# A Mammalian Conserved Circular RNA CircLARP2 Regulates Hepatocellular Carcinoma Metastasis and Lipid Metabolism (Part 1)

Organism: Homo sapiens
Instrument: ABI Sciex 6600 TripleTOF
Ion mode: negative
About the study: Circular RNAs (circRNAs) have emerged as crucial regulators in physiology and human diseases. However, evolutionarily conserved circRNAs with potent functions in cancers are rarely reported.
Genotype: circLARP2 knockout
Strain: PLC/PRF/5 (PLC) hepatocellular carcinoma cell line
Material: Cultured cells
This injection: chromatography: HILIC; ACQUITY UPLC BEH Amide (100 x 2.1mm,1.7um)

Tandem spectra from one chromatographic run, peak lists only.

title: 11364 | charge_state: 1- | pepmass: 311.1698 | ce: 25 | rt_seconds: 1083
m/z|intensidade
146.9609|8
174.9559|100
242.9444|3
301.9493|2
311.1697|90
END

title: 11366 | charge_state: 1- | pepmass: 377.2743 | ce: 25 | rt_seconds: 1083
m/z|intensidade
78.6451|51
104.9532|100
135.8303|55
190.6120|48
END

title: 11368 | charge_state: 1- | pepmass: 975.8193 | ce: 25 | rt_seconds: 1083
m/z|intensidade
464.7101|96
488.1842|87
952.5334|100
956.1736|89
END

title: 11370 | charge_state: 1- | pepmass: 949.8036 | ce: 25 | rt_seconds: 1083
m/z|intensidade
216.2275|100
232.9294|73
449.6848|76
876.4936|87
END

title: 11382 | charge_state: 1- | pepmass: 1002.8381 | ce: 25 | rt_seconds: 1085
m/z|intensidade
132.8554|31
301.9007|100
487.4683|40
799.2375|40
END

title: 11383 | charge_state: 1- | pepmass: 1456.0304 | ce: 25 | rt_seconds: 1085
m/z|intensidade
115.0664|29
152.9952|44
217.8508|48
281.2491|100
305.3381|36
1194.5375|28
END

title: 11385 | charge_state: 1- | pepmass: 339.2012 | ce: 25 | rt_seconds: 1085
m/z|intensidade
112.9844|2
134.9757|3
203.9381|3
339.2009|100
END

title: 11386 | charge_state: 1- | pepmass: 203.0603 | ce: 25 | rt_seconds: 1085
m/z|intensidade
114.9379|16
118.9659|9
156.9987|4
157.0863|3
158.9971|5
160.8924|11
161.0129|100
172.0205|2
175.0654|2
203.0609|22
END

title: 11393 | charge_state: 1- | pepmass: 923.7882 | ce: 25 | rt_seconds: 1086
m/z|intensidade
76.0654|58
101.1396|61
140.9104|58
176.1165|51
195.8765|53
214.9067|69
214.9282|100
END

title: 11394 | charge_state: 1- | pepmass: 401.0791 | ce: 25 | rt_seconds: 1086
m/z|intensidade
104.8761|21
112.9851|100
217.8595|27
331.1108|42
357.0890|54
END

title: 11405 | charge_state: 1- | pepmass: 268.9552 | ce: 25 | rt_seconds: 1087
m/z|intensidade
132.9789|100
170.8270|12
200.9677|20
217.8495|16
END

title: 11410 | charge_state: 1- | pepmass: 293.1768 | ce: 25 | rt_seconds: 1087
m/z|intensidade
89.0237|62
157.0117|58
215.2125|12
215.2308|13
220.1481|14
221.1340|11
221.1546|73
236.1058|100
255.7213|11
293.1795|53
END

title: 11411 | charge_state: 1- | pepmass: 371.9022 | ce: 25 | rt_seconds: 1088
m/z|intensidade
92.0836|37
146.4680|37
215.2657|82
235.9266|100
END

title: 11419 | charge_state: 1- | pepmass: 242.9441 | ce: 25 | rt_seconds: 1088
m/z|intensidade
146.9608|24
174.9559|100
END

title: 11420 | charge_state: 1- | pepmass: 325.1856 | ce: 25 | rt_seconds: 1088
m/z|intensidade
151.0680|2
202.9144|2
216.8258|3
325.1855|100
END

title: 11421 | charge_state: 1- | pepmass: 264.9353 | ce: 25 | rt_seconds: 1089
m/z|intensidade
96.9596|11
112.9849|100
200.0226|6
214.0358|18
251.3078|6
END

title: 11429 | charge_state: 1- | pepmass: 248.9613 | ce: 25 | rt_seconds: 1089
m/z|intensidade
112.9849|100
180.9732|2
END

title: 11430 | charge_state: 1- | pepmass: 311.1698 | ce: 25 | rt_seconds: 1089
m/z|intensidade
146.9605|6
174.9559|100
215.1732|3
242.9442|2
311.1696|80
END

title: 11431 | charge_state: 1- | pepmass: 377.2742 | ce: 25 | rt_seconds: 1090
m/z|intensidade
104.9538|100
105.1031|68
157.0134|69
216.8148|97
223.2509|80
END

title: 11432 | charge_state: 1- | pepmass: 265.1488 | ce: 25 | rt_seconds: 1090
m/z|intensidade
112.9849|92
122.0380|5
169.1310|5
219.8465|10
265.1486|100
END

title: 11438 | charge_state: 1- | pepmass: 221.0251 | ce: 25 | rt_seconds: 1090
m/z|intensidade
93.4818|12
137.5161|10
177.0350|87
221.0250|100
END

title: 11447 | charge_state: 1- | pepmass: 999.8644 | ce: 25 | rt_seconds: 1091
m/z|intensidade
125.0401|90
128.0096|82
304.8698|82
340.9209|88
626.3326|100
END

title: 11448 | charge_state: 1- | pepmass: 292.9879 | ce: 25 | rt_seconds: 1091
m/z|intensidade
78.0351|9
89.0235|34
124.8690|9
156.9981|11
157.0112|46
174.8622|9
216.1051|11
220.1470|22
221.1552|73
236.1059|100
END

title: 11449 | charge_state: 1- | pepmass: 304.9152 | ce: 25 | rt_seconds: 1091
m/z|intensidade
79.6461|7
83.3502|7
91.9444|9
102.7406|8
146.9606|25
174.9558|100
END

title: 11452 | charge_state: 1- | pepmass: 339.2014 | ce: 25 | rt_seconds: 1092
m/z|intensidade
158.9268|2
203.9366|3
271.2308|2
331.4008|3
339.2010|100
END

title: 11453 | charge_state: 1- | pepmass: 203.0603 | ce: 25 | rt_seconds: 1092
m/z|intensidade
114.9382|22
115.9198|4
116.9394|3
118.9656|8
151.0440|3
156.9991|5
160.8924|13
161.0129|100
203.0602|31
END

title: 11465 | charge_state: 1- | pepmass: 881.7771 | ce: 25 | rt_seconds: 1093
m/z|intensidade
108.9479|100
201.8421|82
423.7654|89
448.2008|86
592.8165|83
END

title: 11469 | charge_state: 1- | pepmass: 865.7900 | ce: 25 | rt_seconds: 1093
m/z|intensidade
106.8350|82
116.1938|80
171.8756|91
841.0216|100
END

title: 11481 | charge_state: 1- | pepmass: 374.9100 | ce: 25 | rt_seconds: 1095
m/z|intensidade
102.9561|100
112.9849|25
215.8694|14
217.8489|16
238.9318|18
END

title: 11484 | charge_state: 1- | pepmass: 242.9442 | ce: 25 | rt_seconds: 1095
m/z|intensidade
146.9607|28
174.9559|100
END

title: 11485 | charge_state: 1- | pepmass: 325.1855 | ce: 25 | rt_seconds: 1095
m/z|intensidade
155.2048|1
189.0092|2
283.2625|2
325.1855|100
END

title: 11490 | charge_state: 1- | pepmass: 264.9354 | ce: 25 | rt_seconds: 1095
m/z|intensidade
96.9596|9
101.5205|6
112.9849|100
134.7129|8
240.6784|8
END

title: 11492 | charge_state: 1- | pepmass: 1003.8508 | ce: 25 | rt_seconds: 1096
m/z|intensidade
87.1031|85
109.8686|83
295.0033|100
298.9018|86
END

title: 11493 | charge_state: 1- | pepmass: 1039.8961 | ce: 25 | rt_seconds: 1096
m/z|intensidade
84.8736|68
392.7286|100
492.1447|97
520.7942|91
END

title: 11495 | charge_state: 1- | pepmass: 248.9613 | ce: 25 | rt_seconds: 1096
m/z|intensidade
112.9849|100
180.9735|2
END

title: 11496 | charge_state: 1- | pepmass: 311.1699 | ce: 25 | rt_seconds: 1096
m/z|intensidade
146.9607|8
174.9559|92
242.9436|3
311.1695|100
END

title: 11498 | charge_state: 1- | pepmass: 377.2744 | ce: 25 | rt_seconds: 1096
m/z|intensidade
104.9532|100
216.1799|63
235.1274|61
256.7347|59
END

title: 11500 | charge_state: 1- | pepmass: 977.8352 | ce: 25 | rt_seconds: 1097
m/z|intensidade
216.2759|100
351.6955|85
734.8621|81
760.6472|77
828.6390|79
931.5523|87
END

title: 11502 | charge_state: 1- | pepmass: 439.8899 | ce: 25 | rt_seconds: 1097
m/z|intensidade
88.1206|36
88.7226|42
120.7795|39
137.8092|38
167.4333|44
178.4458|38
179.1584|38
235.9276|100
END

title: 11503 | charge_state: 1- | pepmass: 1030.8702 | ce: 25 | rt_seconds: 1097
m/z|intensidade
85.9338|37
113.0601|36
121.9967|33
139.1773|32
190.2086|37
214.0278|100
END

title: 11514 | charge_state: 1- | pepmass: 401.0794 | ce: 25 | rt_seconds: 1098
m/z|intensidade
112.9849|100
179.9772|25
214.1978|49
214.2198|46
313.0995|48
331.1086|37
333.0904|26
END

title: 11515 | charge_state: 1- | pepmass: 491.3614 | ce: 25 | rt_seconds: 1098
m/z|intensidade
153.9751|80
208.1705|82
217.8665|100
311.1865|90
END

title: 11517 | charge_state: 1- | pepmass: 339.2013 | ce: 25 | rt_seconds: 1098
m/z|intensidade
76.8321|2
103.5579|2
104.4028|2
214.4671|3
214.4856|3
339.2012|100
END

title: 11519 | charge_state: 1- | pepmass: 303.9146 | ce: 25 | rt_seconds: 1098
m/z|intensidade
103.9199|46
106.1078|40
216.2405|67
222.1989|33
235.9265|100
272.0824|35
288.3083|39
END

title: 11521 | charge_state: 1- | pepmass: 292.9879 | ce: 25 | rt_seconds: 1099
m/z|intensidade
89.0236|44
112.9840|7
157.0113|32
220.1476|19
221.1553|75
236.1060|100
END

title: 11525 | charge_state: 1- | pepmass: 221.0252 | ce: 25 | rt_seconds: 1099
m/z|intensidade
133.0450|22
153.0169|36
177.0350|100
188.8884|22
215.1480|36
221.0261|88
END

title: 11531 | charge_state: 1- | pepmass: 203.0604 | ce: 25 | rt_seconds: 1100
m/z|intensidade
114.9380|20
116.9384|6
118.9657|10
156.9986|5
158.9975|5
160.8923|18
161.0129|100
195.8229|4
203.0604|34
END

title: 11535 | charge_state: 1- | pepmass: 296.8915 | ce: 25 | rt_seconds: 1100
m/z|intensidade
92.9272|100
102.9559|52
113.0122|16
120.0636|15
160.9153|19
179.8397|14
END

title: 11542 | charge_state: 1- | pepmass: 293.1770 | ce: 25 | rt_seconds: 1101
m/z|intensidade
89.0235|50
157.0115|56
220.1469|18
221.1546|75
236.1059|100
293.1797|54
END

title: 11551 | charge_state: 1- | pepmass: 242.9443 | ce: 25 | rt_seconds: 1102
m/z|intensidade
146.9608|26
174.9559|100
END

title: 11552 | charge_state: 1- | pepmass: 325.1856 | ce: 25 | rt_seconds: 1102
m/z|intensidade
104.9532|1
189.0080|1
216.0692|1
216.0893|1
264.2626|1
269.9742|1
325.1854|100
END

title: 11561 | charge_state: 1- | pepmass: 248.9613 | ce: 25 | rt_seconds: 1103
m/z|intensidade
112.9849|100
END

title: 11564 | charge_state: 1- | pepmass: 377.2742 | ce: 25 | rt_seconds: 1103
m/z|intensidade
75.2891|36
90.9725|36
104.9533|100
124.7631|39
168.3359|40
301.7281|38
END

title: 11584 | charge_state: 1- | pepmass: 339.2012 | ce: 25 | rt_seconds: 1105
m/z|intensidade
99.0098|2
133.9531|2
186.8738|2
302.3539|2
339.2011|100
END

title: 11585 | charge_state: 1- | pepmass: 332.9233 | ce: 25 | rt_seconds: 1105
m/z|intensidade
112.9849|100
164.1086|5
180.9730|7
216.2395|8
265.1488|11
325.3276|6
END

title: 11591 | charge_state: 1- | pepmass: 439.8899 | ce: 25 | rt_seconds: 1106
m/z|intensidade
87.6997|47
90.2074|44
96.1502|49
102.3091|41
120.2376|43
136.9774|45
137.7222|44
235.9264|100
END

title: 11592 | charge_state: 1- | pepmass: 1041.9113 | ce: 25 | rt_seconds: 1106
m/z|intensidade
96.8723|83
119.1178|100
217.8512|85
248.2777|88
323.1833|96
377.3037|93
393.8634|98
779.3227|95
END

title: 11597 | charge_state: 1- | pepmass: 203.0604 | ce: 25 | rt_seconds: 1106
m/z|intensidade
114.9381|18
115.9205|5
116.9390|3
118.9658|10
156.9988|8
158.9974|5
160.8926|17
161.0129|100
201.0454|5
203.0603|25
END

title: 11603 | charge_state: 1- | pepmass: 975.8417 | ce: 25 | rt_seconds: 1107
m/z|intensidade
260.1241|73
410.9365|77
510.9515|77
585.0010|91
614.4842|75
675.9666|91
836.7288|100
END

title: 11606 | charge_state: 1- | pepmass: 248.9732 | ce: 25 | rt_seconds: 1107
m/z|intensidade
112.9849|100
248.9740|62
END

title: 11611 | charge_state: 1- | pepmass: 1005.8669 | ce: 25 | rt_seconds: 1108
m/z|intensidade
170.1851|74
203.1616|66
301.9007|100
512.0253|83
END

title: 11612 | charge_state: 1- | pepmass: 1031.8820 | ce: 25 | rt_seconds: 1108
m/z|intensidade
142.1428|72
234.1845|100
790.5721|72
809.7987|87
901.6584|77
976.0162|80
END

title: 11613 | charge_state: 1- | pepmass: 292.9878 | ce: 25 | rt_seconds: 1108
m/z|intensidade
89.0235|42
91.1264|7
157.0115|47
220.1466|13
221.1553|60
236.1058|100
END

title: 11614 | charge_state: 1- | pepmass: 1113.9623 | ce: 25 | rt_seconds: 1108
m/z|intensidade
200.0724|29
727.6060|45
745.6165|100
1082.4983|39
END

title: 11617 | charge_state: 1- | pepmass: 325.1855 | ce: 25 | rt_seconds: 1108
m/z|intensidade
80.1651|1
97.2313|1
189.0079|2
216.0719|2
325.1855|100
END

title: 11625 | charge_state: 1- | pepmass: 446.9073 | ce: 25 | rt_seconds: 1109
m/z|intensidade
78.1818|21
174.9552|100
202.4321|26
242.9452|31
END

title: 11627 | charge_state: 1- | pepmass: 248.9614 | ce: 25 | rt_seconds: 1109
m/z|intensidade
112.9849|100
180.9726|2
END

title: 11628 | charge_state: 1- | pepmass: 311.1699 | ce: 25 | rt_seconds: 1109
m/z|intensidade
146.9611|9
174.9559|80
242.9436|4
311.1697|100
END

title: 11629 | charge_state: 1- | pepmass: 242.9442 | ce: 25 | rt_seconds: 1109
m/z|intensidade
146.9609|26
174.9559|100
END

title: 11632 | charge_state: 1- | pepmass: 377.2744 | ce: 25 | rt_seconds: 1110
m/z|intensidade
104.9533|100
118.1166|40
177.9900|41
345.8600|36
END

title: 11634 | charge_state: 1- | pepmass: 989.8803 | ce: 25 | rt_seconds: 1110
m/z|intensidade
151.8277|45
215.2828|100
END

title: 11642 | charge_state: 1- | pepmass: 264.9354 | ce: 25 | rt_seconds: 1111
m/z|intensidade
96.9593|10
105.1277|5
112.9850|100
END

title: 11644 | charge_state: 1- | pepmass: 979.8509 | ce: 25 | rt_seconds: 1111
m/z|intensidade
84.9526|92
280.8741|100
END

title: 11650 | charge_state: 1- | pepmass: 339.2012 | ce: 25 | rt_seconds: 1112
m/z|intensidade
83.9754|2
158.9270|2
176.9508|2
203.9368|3
215.8425|2
247.0991|1
339.2009|100
END

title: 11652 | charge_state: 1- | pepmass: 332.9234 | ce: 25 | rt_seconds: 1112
m/z|intensidade
98.0017|5
112.9849|100
265.1485|24
END

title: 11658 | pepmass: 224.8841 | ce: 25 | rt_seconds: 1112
m/z|intensidade
89.0235|97
112.9853|18
113.0605|15
123.9014|28
141.9118|54
156.8942|14
157.0117|100
157.0497|27
157.0870|17
192.8914|16
END

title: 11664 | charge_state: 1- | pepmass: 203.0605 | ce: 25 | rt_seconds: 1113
m/z|intensidade
99.9250|5
114.9379|18
116.9391|6
118.9655|7
156.9989|5
158.9970|5
160.8923|18
161.0130|100
161.8925|4
203.0606|27
END

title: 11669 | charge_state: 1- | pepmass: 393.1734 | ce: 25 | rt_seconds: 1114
m/z|intensidade
94.1019|10
104.9530|17
157.0256|11
189.0085|19
212.9736|11
325.1846|100
END

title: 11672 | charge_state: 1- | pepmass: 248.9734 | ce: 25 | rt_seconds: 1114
m/z|intensidade
112.9849|100
248.9740|66
END

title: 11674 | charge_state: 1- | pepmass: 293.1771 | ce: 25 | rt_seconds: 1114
m/z|intensidade
89.0237|44
112.9849|7
156.8955|10
157.0118|57
208.0656|8
220.1471|19
221.1553|78
236.1059|100
272.9306|6
293.1786|54
END

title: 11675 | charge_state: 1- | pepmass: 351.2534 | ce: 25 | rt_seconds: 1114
m/z|intensidade
102.9561|6
110.1475|6
146.9647|11
146.9826|13
151.9834|6
217.9554|7
236.1063|10
283.2654|100
305.8085|6
351.2537|51
END

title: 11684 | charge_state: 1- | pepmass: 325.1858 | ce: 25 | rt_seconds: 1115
m/z|intensidade
104.9530|2
144.9032|1
173.1733|1
189.0081|3
215.2327|2
218.1512|1
265.1499|1
325.1855|100
END

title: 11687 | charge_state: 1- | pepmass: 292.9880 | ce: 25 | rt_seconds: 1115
m/z|intensidade
79.9149|6
80.9088|6
89.0235|46
112.9847|8
157.0115|50
164.7968|8
220.1477|18
221.1553|66
236.1061|100
236.1320|10
END

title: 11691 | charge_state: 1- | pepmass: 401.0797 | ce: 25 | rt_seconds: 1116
m/z|intensidade
87.9520|17
98.8530|17
112.9850|100
331.1107|53
353.9785|17
357.0889|35
END

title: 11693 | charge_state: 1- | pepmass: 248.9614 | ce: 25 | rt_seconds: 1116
m/z|intensidade
112.9849|100
180.9729|2
END

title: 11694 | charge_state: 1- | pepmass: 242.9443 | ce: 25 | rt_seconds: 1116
m/z|intensidade
146.9609|25
174.9559|100
END

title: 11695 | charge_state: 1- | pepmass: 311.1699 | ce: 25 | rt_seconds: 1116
m/z|intensidade
146.9611|7
174.9559|79
242.9441|4
311.1698|100
END

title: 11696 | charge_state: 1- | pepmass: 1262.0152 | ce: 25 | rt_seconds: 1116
m/z|intensidade
112.0231|11
218.0591|27
233.0828|84
248.1065|100
297.3617|17
404.2885|11
893.6632|42
1164.4454|15
1262.0005|26
END

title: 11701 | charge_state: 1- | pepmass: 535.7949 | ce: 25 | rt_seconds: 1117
m/z|intensidade
139.9987|65
165.4573|62
214.2103|100
368.1559|69
END

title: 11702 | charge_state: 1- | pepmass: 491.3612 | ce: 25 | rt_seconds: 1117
m/z|intensidade
98.1133|100
111.9228|71
160.9465|81
165.9914|74
179.9306|76
217.8691|76
351.1194|86
389.4196|87
END

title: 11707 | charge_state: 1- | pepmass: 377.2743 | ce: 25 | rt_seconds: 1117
m/z|intensidade
104.9531|100
182.2027|63
225.1719|58
346.9531|57
END

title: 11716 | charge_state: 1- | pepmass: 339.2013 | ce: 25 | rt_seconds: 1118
m/z|intensidade
106.0044|2
188.8810|2
190.0742|2
202.9637|3
339.2008|100
END

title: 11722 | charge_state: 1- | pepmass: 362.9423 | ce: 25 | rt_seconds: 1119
m/z|intensidade
108.8366|14
136.0430|14
144.3378|13
158.9778|100
226.9666|25
232.5430|15
237.3325|14
END

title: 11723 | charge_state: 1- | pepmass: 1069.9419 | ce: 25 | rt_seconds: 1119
m/z|intensidade
86.3180|98
100.3560|92
103.4767|88
173.4094|99
296.5715|100
END

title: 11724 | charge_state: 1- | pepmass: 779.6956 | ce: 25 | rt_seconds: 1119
m/z|intensidade
137.8834|86
217.8516|100
266.2463|87
278.7604|90
END

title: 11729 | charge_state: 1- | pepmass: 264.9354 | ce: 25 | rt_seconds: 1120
m/z|intensidade
96.9592|14
112.9850|100
164.1677|6
END

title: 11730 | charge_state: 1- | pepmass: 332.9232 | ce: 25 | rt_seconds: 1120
m/z|intensidade
112.9850|100
226.1982|6
265.1484|12
END

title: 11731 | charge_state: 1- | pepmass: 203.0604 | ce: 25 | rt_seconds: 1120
m/z|intensidade
114.9380|15
116.9388|6
118.9655|10
156.9992|8
160.8922|17
161.0130|100
203.0608|28
END

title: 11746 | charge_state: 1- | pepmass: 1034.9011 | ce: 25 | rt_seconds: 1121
m/z|intensidade
93.1849|86
96.7613|100
107.2842|86
126.7660|77
148.7872|96
252.1036|96
460.5741|81
END

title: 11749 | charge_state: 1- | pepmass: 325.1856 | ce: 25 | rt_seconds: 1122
m/z|intensidade
75.0082|1
91.8605|1
104.9532|2
189.0083|1
216.0892|3
325.1855|100
END

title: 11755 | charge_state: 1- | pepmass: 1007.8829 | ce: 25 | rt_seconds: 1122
m/z|intensidade
102.3606|82
147.7359|100
206.6514|89
456.3716|90
964.5089|100
END

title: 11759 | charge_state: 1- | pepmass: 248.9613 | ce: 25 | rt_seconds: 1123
m/z|intensidade
112.9849|100
180.9727|2
END

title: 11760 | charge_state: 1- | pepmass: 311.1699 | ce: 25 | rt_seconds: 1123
m/z|intensidade
142.9380|1
146.9609|6
174.9559|64
217.1668|1
222.8513|2
242.9433|1
311.1696|100
END

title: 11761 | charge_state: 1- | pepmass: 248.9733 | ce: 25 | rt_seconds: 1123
m/z|intensidade
112.9849|100
248.9739|57
END

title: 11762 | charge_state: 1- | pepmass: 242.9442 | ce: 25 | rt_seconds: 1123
m/z|intensidade
146.9608|25
174.9559|100
END

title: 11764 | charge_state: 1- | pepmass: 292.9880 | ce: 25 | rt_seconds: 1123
m/z|intensidade
80.9260|6
89.0235|48
157.0118|38
169.8659|6
215.1495|11
220.1476|17
221.1550|78
236.1059|100
END

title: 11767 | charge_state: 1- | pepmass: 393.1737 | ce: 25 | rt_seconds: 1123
m/z|intensidade
189.0092|14
217.7109|10
280.0416|9
325.1853|100
END

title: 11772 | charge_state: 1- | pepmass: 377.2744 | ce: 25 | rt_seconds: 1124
m/z|intensidade
104.9532|100
112.9848|27
119.9780|24
170.1007|26
172.9418|23
191.9694|21
306.2798|23
END

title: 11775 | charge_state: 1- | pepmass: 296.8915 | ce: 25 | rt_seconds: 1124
m/z|intensidade
92.9272|100
102.9560|46
115.9198|8
160.9150|8
160.9758|11
END

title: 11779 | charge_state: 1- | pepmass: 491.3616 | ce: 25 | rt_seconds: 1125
m/z|intensidade
165.9043|100
254.2772|93
381.2948|91
END

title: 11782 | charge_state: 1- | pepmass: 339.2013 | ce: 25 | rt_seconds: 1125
m/z|intensidade
92.9220|1
112.9846|2
114.9370|2
134.9761|2
159.9468|2
203.9376|2
209.7624|1
216.2077|1
216.9195|1
339.2010|100
END

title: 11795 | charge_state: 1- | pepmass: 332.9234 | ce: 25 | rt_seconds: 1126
m/z|intensidade
112.9849|100
180.9732|8
265.1487|27
END

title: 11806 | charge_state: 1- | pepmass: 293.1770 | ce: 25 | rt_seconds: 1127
m/z|intensidade
89.0235|45
112.9850|9
157.0115|49
166.9241|6
214.0503|19
220.1477|21
221.1553|68
236.1062|100
275.1192|6
293.1788|58
END

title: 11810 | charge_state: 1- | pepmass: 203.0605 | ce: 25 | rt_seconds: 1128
m/z|intensidade
78.9568|3
114.9382|26
115.9195|4
116.9391|7
118.9659|6
156.9981|5
160.8925|22
161.0129|100
161.8945|4
203.0605|24
END

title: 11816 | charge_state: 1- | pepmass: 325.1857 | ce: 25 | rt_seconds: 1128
m/z|intensidade
75.9746|1
104.9528|3
144.9034|1
189.0081|2
215.2342|1
265.1492|1
325.1856|100
END

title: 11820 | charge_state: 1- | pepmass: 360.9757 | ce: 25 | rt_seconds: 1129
m/z|intensidade
89.0235|19
157.0114|100
214.9307|28
221.1557|43
224.9998|15
236.1062|91
293.1769|57
END

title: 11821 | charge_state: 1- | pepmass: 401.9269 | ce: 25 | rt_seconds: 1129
m/z|intensidade
87.1012|17
126.3998|19
129.9755|100
END

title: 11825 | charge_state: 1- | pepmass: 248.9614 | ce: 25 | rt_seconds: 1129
m/z|intensidade
112.9849|100
END
